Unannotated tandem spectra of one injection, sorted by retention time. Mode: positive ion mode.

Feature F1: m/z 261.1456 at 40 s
m=84.082;h=11
m=86.097;h=100
m=87.102;h=9
m=121.068;h=7
m=130.082;h=8
m=137.044;h=6
m=148.058;h=38
m=149.066;h=17
m=151.982;h=6
m=178.941;h=8
m=189.097;h=7
m=190.966;h=5
m=198.045;h=12
m=232.842;h=5
m=242.102;h=7
m=243.077;h=6
m=244.123;h=7
m=246.106;h=6

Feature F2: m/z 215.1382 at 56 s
m=86.093;h=6
m=102.062;h=6
m=116.071;h=62
m=116.104;h=5
m=117.072;h=8
m=118.074;h=7
m=138.091;h=8
m=148.058;h=8
m=155.025;h=8
m=175.983;h=10
m=186.968;h=15
m=193.060;h=14
m=205.038;h=6
m=215.141;h=100

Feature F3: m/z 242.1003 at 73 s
m=102.970;h=10
m=112.030;h=8
m=117.048;h=7
m=127.053;h=8
m=156.027;h=10
m=169.130;h=9
m=171.984;h=7
m=179.116;h=8
m=193.063;h=6
m=194.078;h=9
m=197.077;h=7
m=201.971;h=9
m=203.847;h=10
m=205.120;h=5
m=214.991;h=7
m=219.876;h=5
m=224.084;h=6
m=242.097;h=100

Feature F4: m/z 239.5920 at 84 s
m=89.060;h=62
m=90.059;h=64
m=101.060;h=93
m=119.059;h=55
m=123.010;h=62
m=132.084;h=60
m=137.020;h=81
m=137.049;h=79
m=146.014;h=64
m=146.976;h=55
m=195.111;h=62
m=203.116;h=62
m=219.077;h=62
m=220.018;h=100
m=220.123;h=88
m=221.104;h=57
m=233.945;h=69
m=238.021;h=67

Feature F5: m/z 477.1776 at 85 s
m=128.001;h=16
m=171.111;h=8
m=188.037;h=12
m=201.066;h=10
m=217.103;h=17
m=218.066;h=16
m=218.107;h=8
m=228.053;h=12
m=253.060;h=12
m=258.076;h=18
m=259.123;h=8
m=260.190;h=13
m=276.074;h=39
m=277.082;h=8
m=294.087;h=17
m=405.105;h=8
m=474.780;h=11
m=477.174;h=100

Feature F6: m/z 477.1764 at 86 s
m=128.005;h=7
m=146.012;h=21
m=164.026;h=21
m=219.069;h=8
m=243.108;h=8
m=253.068;h=8
m=258.070;h=8
m=259.025;h=10
m=260.159;h=13
m=276.076;h=100
m=282.140;h=10
m=294.087;h=21
m=310.124;h=8
m=382.012;h=10
m=387.147;h=9
m=420.789;h=11
m=475.243;h=9
m=477.172;h=41

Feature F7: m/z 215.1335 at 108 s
m=81.070;h=77
m=126.948;h=46
m=126.993;h=100
m=149.940;h=60
m=187.043;h=91
m=197.131;h=77
m=203.018;h=80
m=209.102;h=91
m=211.009;h=51

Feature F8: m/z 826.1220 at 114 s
m=146.058;h=8
m=167.944;h=4
m=188.069;h=12
m=189.072;h=8
m=194.972;h=4
m=205.095;h=23
m=206.097;h=5
m=287.944;h=5
m=325.119;h=4
m=344.804;h=4
m=373.949;h=5
m=413.983;h=4
m=464.795;h=6
m=490.020;h=5
m=540.009;h=8
m=622.030;h=100
m=623.033;h=8
m=730.940;h=4

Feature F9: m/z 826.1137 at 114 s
m=116.067;h=3
m=188.070;h=25
m=189.073;h=4
m=203.054;h=3
m=205.097;h=32
m=206.097;h=3
m=232.919;h=4
m=413.976;h=3
m=477.996;h=3
m=540.012;h=8
m=602.011;h=4
m=622.028;h=100
m=623.030;h=20
m=631.197;h=4

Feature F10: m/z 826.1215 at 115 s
m=146.059;h=10
m=188.069;h=25
m=189.076;h=4
m=205.099;h=26
m=206.098;h=7
m=287.944;h=3
m=375.415;h=3
m=415.970;h=5
m=477.987;h=5
m=496.000;h=3
m=540.008;h=5
m=558.019;h=4
m=562.634;h=5
m=596.888;h=3
m=622.030;h=100
m=623.026;h=10
m=624.053;h=4
m=649.060;h=3

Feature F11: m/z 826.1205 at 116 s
m=146.057;h=3
m=188.070;h=19
m=205.096;h=17
m=206.102;h=3
m=477.990;h=4
m=558.018;h=4
m=622.028;h=100
m=623.029;h=11

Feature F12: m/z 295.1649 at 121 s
m=114.046;h=7
m=120.077;h=7
m=130.086;h=11
m=138.127;h=7
m=153.087;h=8
m=165.000;h=8
m=166.085;h=9
m=198.113;h=9
m=203.056;h=11
m=212.079;h=9
m=227.075;h=9
m=237.072;h=9
m=250.141;h=10
m=272.891;h=15
m=276.133;h=10
m=277.118;h=11
m=279.093;h=12
m=295.167;h=100

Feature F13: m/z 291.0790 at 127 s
m=110.023;h=12
m=126.053;h=10
m=136.079;h=14
m=144.100;h=11
m=147.088;h=17
m=177.044;h=11
m=182.078;h=14
m=201.123;h=12
m=203.060;h=17
m=205.019;h=12
m=212.051;h=14
m=217.118;h=11
m=231.083;h=26
m=233.020;h=21
m=245.032;h=15
m=250.986;h=13
m=266.052;h=13
m=289.092;h=100

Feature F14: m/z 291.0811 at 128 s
m=177.045;h=6
m=182.085;h=4
m=189.040;h=4
m=195.942;h=4
m=199.108;h=4
m=203.050;h=5
m=214.075;h=5
m=221.067;h=5
m=231.082;h=11
m=243.134;h=5
m=259.087;h=5
m=265.085;h=5
m=272.114;h=6
m=275.092;h=5
m=289.090;h=85
m=289.153;h=4
m=289.219;h=5
m=291.083;h=100

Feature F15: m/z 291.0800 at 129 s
m=115.006;h=5
m=130.094;h=7
m=142.053;h=4
m=151.030;h=8
m=153.980;h=6
m=159.079;h=5
m=189.128;h=7
m=209.096;h=5
m=219.032;h=6
m=228.022;h=5
m=229.157;h=4
m=231.086;h=8
m=239.030;h=4
m=243.146;h=4
m=249.041;h=5
m=273.124;h=7
m=289.091;h=100
m=291.084;h=67

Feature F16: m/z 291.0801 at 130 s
m=84.079;h=3
m=86.101;h=3
m=177.047;h=4
m=207.050;h=6
m=219.028;h=3
m=231.089;h=13
m=245.126;h=6
m=273.120;h=7
m=289.089;h=100
m=291.082;h=57

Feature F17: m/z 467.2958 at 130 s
m=82.066;h=3
m=86.098;h=7
m=116.070;h=17
m=229.154;h=100
m=230.099;h=4
m=230.162;h=14
m=231.174;h=10
m=234.130;h=7
m=247.111;h=3
m=275.089;h=3
m=291.069;h=4
m=297.087;h=3
m=326.045;h=3
m=450.169;h=3

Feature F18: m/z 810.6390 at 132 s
m=126.052;h=14
m=128.073;h=10
m=138.054;h=32
m=146.076;h=6
m=168.065;h=15
m=170.081;h=52
m=188.092;h=100
m=189.101;h=5
m=204.085;h=14
m=218.067;h=12
m=229.158;h=6
m=405.145;h=9
m=421.143;h=18
m=423.172;h=5
m=583.220;h=8
m=608.231;h=32
m=608.721;h=7
m=609.242;h=8

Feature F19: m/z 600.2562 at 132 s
m=85.066;h=5
m=99.042;h=5
m=224.047;h=5
m=227.049;h=13
m=229.152;h=5
m=237.088;h=7
m=245.071;h=6
m=263.160;h=7
m=281.074;h=5
m=287.074;h=6
m=290.092;h=5
m=297.055;h=9
m=315.065;h=9
m=341.141;h=6
m=496.149;h=12
m=509.605;h=6
m=598.263;h=8
m=600.254;h=100

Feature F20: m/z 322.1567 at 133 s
m=120.083;h=4
m=164.071;h=5
m=303.141;h=100
m=304.141;h=8
m=305.146;h=6
m=322.156;h=23

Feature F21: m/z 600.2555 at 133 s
m=120.075;h=6
m=178.052;h=5
m=186.029;h=7
m=187.033;h=6
m=253.061;h=7
m=261.022;h=6
m=273.085;h=6
m=288.068;h=6
m=308.101;h=10
m=397.133;h=6
m=414.150;h=10
m=496.166;h=10
m=582.263;h=6
m=583.236;h=11
m=584.241;h=6
m=598.193;h=6
m=598.265;h=13
m=600.257;h=100

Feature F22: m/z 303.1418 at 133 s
m=111.042;h=5
m=147.112;h=9
m=158.064;h=7
m=167.107;h=5
m=178.997;h=7
m=182.083;h=5
m=184.097;h=6
m=185.088;h=6
m=185.128;h=6
m=186.042;h=7
m=203.148;h=5
m=212.056;h=5
m=212.130;h=5
m=214.147;h=6
m=258.128;h=7
m=269.050;h=5
m=301.143;h=13
m=303.140;h=100

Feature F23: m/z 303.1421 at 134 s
m=105.071;h=7
m=109.062;h=8
m=110.071;h=8
m=112.087;h=8
m=114.065;h=8
m=121.061;h=8
m=147.052;h=8
m=160.991;h=10
m=191.882;h=7
m=198.036;h=7
m=213.016;h=7
m=217.947;h=8
m=232.049;h=8
m=240.016;h=8
m=270.078;h=9
m=283.902;h=8
m=301.173;h=14
m=303.141;h=100

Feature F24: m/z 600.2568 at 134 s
m=131.088;h=9
m=132.047;h=11
m=179.051;h=8
m=228.057;h=8
m=243.090;h=8
m=267.059;h=8
m=273.127;h=7
m=279.996;h=7
m=339.070;h=11
m=343.250;h=9
m=369.260;h=10
m=403.156;h=14
m=440.136;h=8
m=455.768;h=10
m=458.093;h=9
m=567.848;h=9
m=583.225;h=12
m=600.252;h=100

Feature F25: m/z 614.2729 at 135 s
m=81.069;h=8
m=179.107;h=7
m=211.052;h=7
m=213.039;h=9
m=242.021;h=7
m=251.050;h=7
m=270.081;h=7
m=340.095;h=7
m=349.971;h=7
m=384.946;h=7
m=431.054;h=7
m=457.149;h=7
m=464.026;h=9
m=496.163;h=8
m=522.740;h=7
m=582.270;h=8
m=612.200;h=7
m=614.273;h=100

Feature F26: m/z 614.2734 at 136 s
m=129.077;h=7
m=138.057;h=11
m=200.037;h=11
m=210.992;h=6
m=225.018;h=7
m=265.117;h=7
m=320.099;h=7
m=336.104;h=7
m=364.171;h=8
m=374.171;h=7
m=414.155;h=8
m=534.757;h=7
m=537.223;h=7
m=553.114;h=7
m=585.262;h=8
m=596.263;h=10
m=612.277;h=11
m=614.269;h=100

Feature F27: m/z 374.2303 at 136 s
m=86.096;h=29
m=137.080;h=21
m=147.078;h=24
m=167.094;h=21
m=176.062;h=22
m=177.128;h=20
m=178.099;h=19
m=192.108;h=19
m=199.177;h=31
m=227.125;h=23
m=227.179;h=100
m=229.150;h=24
m=231.075;h=18
m=237.138;h=21
m=262.151;h=27
m=328.998;h=20
m=372.184;h=33
m=374.233;h=31

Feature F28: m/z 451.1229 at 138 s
m=109.068;h=6
m=120.041;h=6
m=139.086;h=10
m=182.064;h=6
m=195.060;h=8
m=217.100;h=6
m=232.096;h=6
m=240.068;h=6
m=257.105;h=6
m=265.117;h=6
m=283.115;h=6
m=304.153;h=6
m=331.167;h=10
m=331.191;h=8
m=341.230;h=6
m=448.730;h=9
m=449.155;h=6
m=451.125;h=100

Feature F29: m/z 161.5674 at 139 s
m=113.037;h=13
m=115.075;h=9
m=117.037;h=31
m=119.005;h=13
m=122.041;h=14
m=126.042;h=71
m=127.046;h=24
m=127.941;h=13
m=134.039;h=7
m=135.053;h=15
m=139.051;h=100
m=145.018;h=43
m=148.026;h=16
m=148.059;h=66

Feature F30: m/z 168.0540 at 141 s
m=107.090;h=2
m=109.063;h=2
m=113.035;h=4
m=117.035;h=2
m=125.064;h=2
m=125.990;h=2
m=126.046;h=12
m=132.048;h=3
m=133.014;h=3
m=135.050;h=2
m=139.051;h=20
m=146.045;h=4
m=147.036;h=4
m=148.058;h=14
m=150.104;h=3
m=155.050;h=2
m=163.025;h=5
m=168.055;h=100

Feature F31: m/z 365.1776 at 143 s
m=108.059;h=2
m=120.083;h=3
m=152.100;h=2
m=166.088;h=3
m=173.079;h=3
m=201.976;h=2
m=202.991;h=2
m=223.105;h=4
m=225.114;h=2
m=251.151;h=3
m=311.176;h=2
m=321.121;h=4
m=346.187;h=2
m=347.126;h=2
m=347.167;h=29
m=348.170;h=4
m=363.157;h=13
m=365.178;h=100

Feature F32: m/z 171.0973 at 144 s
m=84.959;h=8
m=86.018;h=7
m=88.953;h=7
m=94.063;h=5
m=111.080;h=7
m=112.075;h=6
m=126.093;h=55
m=130.004;h=6
m=148.017;h=6
m=154.131;h=8
m=171.098;h=100

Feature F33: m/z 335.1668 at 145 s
m=95.028;h=5
m=101.073;h=3
m=102.056;h=4
m=120.084;h=7
m=139.090;h=4
m=164.074;h=3
m=172.098;h=4
m=216.102;h=4
m=216.144;h=4
m=219.151;h=5
m=293.153;h=4
m=303.146;h=29
m=316.108;h=7
m=316.241;h=4
m=317.148;h=7
m=333.112;h=28
m=333.153;h=7
m=335.167;h=100

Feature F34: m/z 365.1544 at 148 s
m=120.080;h=1
m=157.140;h=2
m=159.074;h=1
m=168.063;h=4
m=182.083;h=11
m=189.053;h=1
m=202.076;h=1
m=214.096;h=1
m=220.040;h=1
m=249.120;h=3
m=273.184;h=1
m=280.173;h=1
m=305.154;h=2
m=319.142;h=1
m=328.169;h=1
m=348.145;h=1
m=363.162;h=38
m=365.157;h=100

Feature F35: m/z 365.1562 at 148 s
m=305.156;h=11
m=363.162;h=100
m=365.156;h=54

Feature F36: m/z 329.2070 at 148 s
m=87.044;h=3
m=89.060;h=100
m=90.063;h=7
m=133.086;h=100
m=134.089;h=8
m=177.112;h=42
m=178.117;h=6
m=221.139;h=8
m=239.150;h=8
m=283.174;h=7
m=327.201;h=96
m=329.207;h=4

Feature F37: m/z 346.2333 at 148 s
m=89.060;h=39
m=133.086;h=40
m=134.090;h=4
m=177.112;h=19
m=221.139;h=5
m=239.149;h=4
m=283.174;h=3
m=327.201;h=100
m=328.205;h=29
m=329.206;h=4
m=344.229;h=6

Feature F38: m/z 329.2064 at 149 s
m=89.060;h=83
m=90.063;h=5
m=107.071;h=3
m=133.086;h=100
m=134.090;h=10
m=177.112;h=42
m=178.115;h=7
m=221.138;h=8
m=239.149;h=8
m=283.175;h=7
m=327.202;h=100
m=329.208;h=4

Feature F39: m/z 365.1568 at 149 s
m=305.157;h=12
m=363.162;h=100
m=365.159;h=15

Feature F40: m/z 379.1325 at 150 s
m=189.042;h=3
m=207.052;h=5
m=233.071;h=4
m=247.083;h=3
m=277.097;h=5
m=319.135;h=22
m=321.132;h=4
m=377.141;h=100
m=379.133;h=58

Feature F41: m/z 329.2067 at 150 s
m=89.060;h=91
m=90.063;h=5
m=133.085;h=100
m=134.089;h=8
m=177.113;h=40
m=178.115;h=4
m=195.121;h=3
m=221.137;h=9
m=239.149;h=8
m=283.176;h=9
m=327.201;h=95
m=329.207;h=4

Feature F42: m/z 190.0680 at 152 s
m=96.995;h=5
m=115.005;h=4
m=119.085;h=4
m=121.965;h=3
m=126.044;h=10
m=130.093;h=4
m=133.021;h=8
m=139.053;h=6
m=139.098;h=5
m=142.966;h=4
m=147.052;h=7
m=148.059;h=4
m=161.066;h=18
m=161.970;h=4
m=163.029;h=4
m=168.059;h=5
m=171.104;h=3
m=190.068;h=100

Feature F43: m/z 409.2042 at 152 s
m=86.093;h=4
m=111.044;h=8
m=141.059;h=5
m=154.053;h=4
m=154.098;h=5
m=178.095;h=5
m=189.122;h=4
m=200.139;h=10
m=210.088;h=4
m=230.021;h=5
m=231.803;h=4
m=261.165;h=7
m=320.108;h=5
m=365.152;h=8
m=391.194;h=44
m=392.190;h=6
m=407.192;h=63
m=409.205;h=100

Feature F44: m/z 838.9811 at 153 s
m=126.056;h=16
m=128.069;h=28
m=138.055;h=14
m=150.054;h=20
m=168.068;h=26
m=170.081;h=84
m=171.083;h=12
m=188.092;h=100
m=210.077;h=20
m=218.067;h=10
m=235.104;h=8
m=249.129;h=8
m=405.154;h=22
m=421.144;h=10
m=463.159;h=11
m=608.232;h=19
m=629.228;h=12
m=650.247;h=26

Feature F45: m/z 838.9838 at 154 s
m=126.053;h=25
m=128.070;h=21
m=138.056;h=34
m=147.086;h=17
m=150.057;h=31
m=155.074;h=14
m=168.063;h=30
m=170.082;h=64
m=182.044;h=26
m=188.093;h=100
m=204.089;h=14
m=405.153;h=17
m=421.147;h=13
m=597.239;h=22
m=608.229;h=39
m=630.752;h=12
m=650.245;h=34
m=651.227;h=13

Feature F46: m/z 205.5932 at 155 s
m=86.099;h=5
m=100.030;h=5
m=100.984;h=4
m=110.883;h=8
m=117.036;h=4
m=139.052;h=29
m=145.019;h=23
m=148.057;h=10
m=159.043;h=13
m=161.013;h=4
m=161.065;h=52
m=162.066;h=7
m=163.029;h=29
m=179.117;h=5
m=181.034;h=10
m=183.078;h=100
m=184.075;h=5
m=189.040;h=10

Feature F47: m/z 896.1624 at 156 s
m=138.935;h=4
m=177.081;h=4
m=182.079;h=4
m=201.140;h=6
m=242.177;h=4
m=275.139;h=100
m=276.142;h=17
m=277.139;h=4
m=281.050;h=4
m=367.155;h=5
m=377.141;h=4
m=445.262;h=5
m=564.954;h=5
m=574.801;h=4
m=586.717;h=5
m=609.248;h=4
m=622.027;h=15
m=716.859;h=4

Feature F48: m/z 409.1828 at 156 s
m=349.183;h=11
m=407.188;h=100
m=409.184;h=52

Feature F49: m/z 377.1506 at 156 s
m=75.041;h=4
m=99.044;h=5
m=172.086;h=18
m=173.085;h=4
m=198.068;h=11
m=200.082;h=7
m=216.073;h=9
m=243.087;h=100
m=244.087;h=15
m=359.131;h=6
m=360.139;h=4

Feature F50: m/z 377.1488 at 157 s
m=170.072;h=3
m=172.086;h=9
m=200.081;h=2
m=214.098;h=2
m=216.076;h=3
m=218.093;h=1
m=243.088;h=43
m=244.090;h=6
m=359.131;h=4
m=377.146;h=100

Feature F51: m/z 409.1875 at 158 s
m=349.183;h=11
m=407.189;h=100
m=409.191;h=6

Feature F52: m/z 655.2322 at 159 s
m=87.043;h=5
m=89.059;h=9
m=103.036;h=13
m=131.068;h=5
m=133.088;h=8
m=147.063;h=4
m=156.012;h=18
m=177.111;h=5
m=191.094;h=8
m=235.118;h=3
m=271.031;h=36
m=272.033;h=5
m=367.196;h=3
m=385.207;h=100
m=386.211;h=26

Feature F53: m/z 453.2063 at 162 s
m=166.082;h=1
m=349.181;h=2
m=451.215;h=37
m=453.209;h=100

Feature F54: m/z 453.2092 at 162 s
m=81.072;h=1
m=113.104;h=1
m=180.100;h=1
m=181.092;h=1
m=192.109;h=1
m=221.077;h=1
m=243.112;h=1
m=249.115;h=1
m=255.157;h=1
m=264.132;h=1
m=271.038;h=1
m=276.827;h=1
m=325.159;h=1
m=341.201;h=1
m=407.193;h=1
m=450.222;h=1
m=451.215;h=19
m=453.209;h=100

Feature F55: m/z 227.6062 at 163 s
m=96.902;h=6
m=126.043;h=16
m=131.084;h=7
m=135.117;h=6
m=139.055;h=9
m=145.018;h=39
m=148.054;h=8
m=161.065;h=59
m=163.026;h=15
m=163.063;h=7
m=181.046;h=11
m=183.077;h=53
m=189.007;h=6
m=189.046;h=16
m=205.092;h=100
m=206.105;h=9
m=207.057;h=40
m=225.062;h=15

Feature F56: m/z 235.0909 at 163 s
m=89.059;h=6
m=116.963;h=7
m=125.023;h=12
m=138.032;h=9
m=147.038;h=45
m=148.041;h=8
m=158.971;h=6
m=160.044;h=13
m=178.999;h=16
m=182.061;h=27
m=183.080;h=6
m=202.995;h=6
m=204.080;h=15
m=205.017;h=7
m=213.077;h=22
m=218.080;h=6
m=223.026;h=9
m=235.092;h=100

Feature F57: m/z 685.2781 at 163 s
m=89.061;h=13
m=133.085;h=21
m=156.014;h=9
m=177.113;h=16
m=251.074;h=4
m=271.034;h=11
m=371.131;h=4
m=371.223;h=4
m=415.253;h=100
m=416.254;h=23
m=417.259;h=3
m=519.309;h=3
m=682.296;h=3

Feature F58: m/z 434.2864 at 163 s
m=89.060;h=33
m=133.086;h=37
m=177.112;h=19
m=221.139;h=7
m=227.103;h=4
m=265.164;h=3
m=371.228;h=3
m=415.254;h=100
m=416.257;h=25
m=417.259;h=5
m=432.280;h=34

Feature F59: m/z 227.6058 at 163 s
m=89.067;h=5
m=119.000;h=4
m=139.052;h=13
m=145.018;h=10
m=161.065;h=47
m=163.029;h=15
m=166.047;h=6
m=174.072;h=8
m=181.038;h=6
m=183.078;h=55
m=189.043;h=43
m=193.122;h=7
m=196.086;h=9
m=205.091;h=100
m=207.053;h=33
m=209.113;h=4
m=219.084;h=7
m=225.062;h=9

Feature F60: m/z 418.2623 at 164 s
m=87.044;h=3
m=89.060;h=92
m=90.063;h=22
m=133.086;h=85
m=134.090;h=36
m=135.090;h=4
m=177.112;h=39
m=178.115;h=26
m=179.117;h=4
m=221.139;h=10
m=222.140;h=8
m=266.167;h=3
m=328.206;h=7
m=371.225;h=4
m=372.229;h=8
m=415.253;h=12
m=416.257;h=100

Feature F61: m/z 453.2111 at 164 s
m=393.210;h=12
m=451.215;h=100
m=453.214;h=9

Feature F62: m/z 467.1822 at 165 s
m=145.017;h=3
m=159.031;h=2
m=163.030;h=2
m=189.044;h=4
m=207.054;h=2
m=233.041;h=2
m=233.075;h=2
m=234.078;h=2
m=249.042;h=2
m=251.079;h=5
m=277.095;h=3
m=291.115;h=4
m=307.093;h=3
m=321.122;h=3
m=365.147;h=3
m=426.148;h=2
m=465.193;h=12
m=467.184;h=100

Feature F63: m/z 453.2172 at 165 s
m=393.210;h=12
m=451.215;h=100
m=453.217;h=6

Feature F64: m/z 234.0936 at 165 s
m=126.041;h=6
m=134.043;h=3
m=139.053;h=26
m=146.041;h=8
m=146.062;h=3
m=147.039;h=12
m=148.059;h=5
m=151.026;h=5
m=160.048;h=3
m=161.064;h=20
m=163.034;h=4
m=168.054;h=5
m=183.079;h=19
m=203.024;h=4
m=205.089;h=24
m=207.058;h=4
m=221.073;h=3
m=234.094;h=100

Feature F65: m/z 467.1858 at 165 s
m=349.186;h=4
m=407.190;h=18
m=408.188;h=3
m=465.194;h=100
m=467.187;h=71

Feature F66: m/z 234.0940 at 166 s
m=117.041;h=4
m=126.043;h=4
m=135.049;h=4
m=139.050;h=7
m=146.045;h=3
m=148.057;h=5
m=152.056;h=3
m=155.044;h=8
m=159.054;h=5
m=161.065;h=25
m=174.070;h=3
m=181.061;h=4
m=183.082;h=12
m=196.088;h=6
m=205.096;h=11
m=212.086;h=3
m=221.069;h=4
m=234.094;h=100

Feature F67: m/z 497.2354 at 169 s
m=249.115;h=1
m=253.144;h=1
m=267.115;h=1
m=283.114;h=1
m=352.138;h=1
m=437.244;h=1
m=495.242;h=24
m=497.236;h=100

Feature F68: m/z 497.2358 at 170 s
m=437.236;h=14
m=495.241;h=100
m=497.236;h=31

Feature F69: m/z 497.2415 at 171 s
m=437.236;h=12
m=495.242;h=100
m=497.242;h=7

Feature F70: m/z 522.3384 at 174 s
m=89.060;h=32
m=133.086;h=36
m=177.112;h=20
m=221.138;h=7
m=265.164;h=4
m=309.191;h=3
m=459.280;h=3
m=503.306;h=100
m=504.309;h=23
m=505.312;h=6
m=520.333;h=95
m=522.339;h=5

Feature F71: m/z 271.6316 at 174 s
m=126.043;h=12
m=145.017;h=15
m=152.059;h=7
m=161.064;h=21
m=163.025;h=15
m=174.072;h=8
m=183.078;h=28
m=189.044;h=18
m=196.085;h=12
m=205.088;h=13
m=207.055;h=43
m=218.098;h=12
m=225.066;h=7
m=227.104;h=41
m=233.069;h=28
m=249.066;h=5
m=249.118;h=100
m=251.081;h=48

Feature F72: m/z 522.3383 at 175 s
m=89.060;h=29
m=133.086;h=35
m=177.112;h=19
m=221.138;h=7
m=265.164;h=5
m=309.190;h=3
m=459.278;h=3
m=503.306;h=100
m=504.310;h=23
m=505.312;h=5
m=520.333;h=94
m=522.338;h=5

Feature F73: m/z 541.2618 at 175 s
m=481.262;h=10
m=539.267;h=100
m=541.262;h=61

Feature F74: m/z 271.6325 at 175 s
m=116.070;h=5
m=145.018;h=22
m=161.067;h=25
m=163.029;h=24
m=174.071;h=14
m=181.041;h=6
m=183.076;h=22
m=189.044;h=34
m=196.084;h=9
m=207.054;h=42
m=218.101;h=13
m=225.064;h=7
m=227.105;h=42
m=233.071;h=32
m=240.112;h=6
m=249.117;h=100
m=251.081;h=61
m=252.079;h=7

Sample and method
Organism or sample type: Homo sapiens
Acquired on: maXis impact HD
Study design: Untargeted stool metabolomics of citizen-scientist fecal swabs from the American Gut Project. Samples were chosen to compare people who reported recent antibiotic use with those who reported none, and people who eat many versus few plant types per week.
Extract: 90% ethanol-water
Material: stool (fecal swab)
Method: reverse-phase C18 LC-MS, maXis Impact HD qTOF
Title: American Gut Phase 1 - Metabolomics
Tags: human, stool, fecal, metabolome
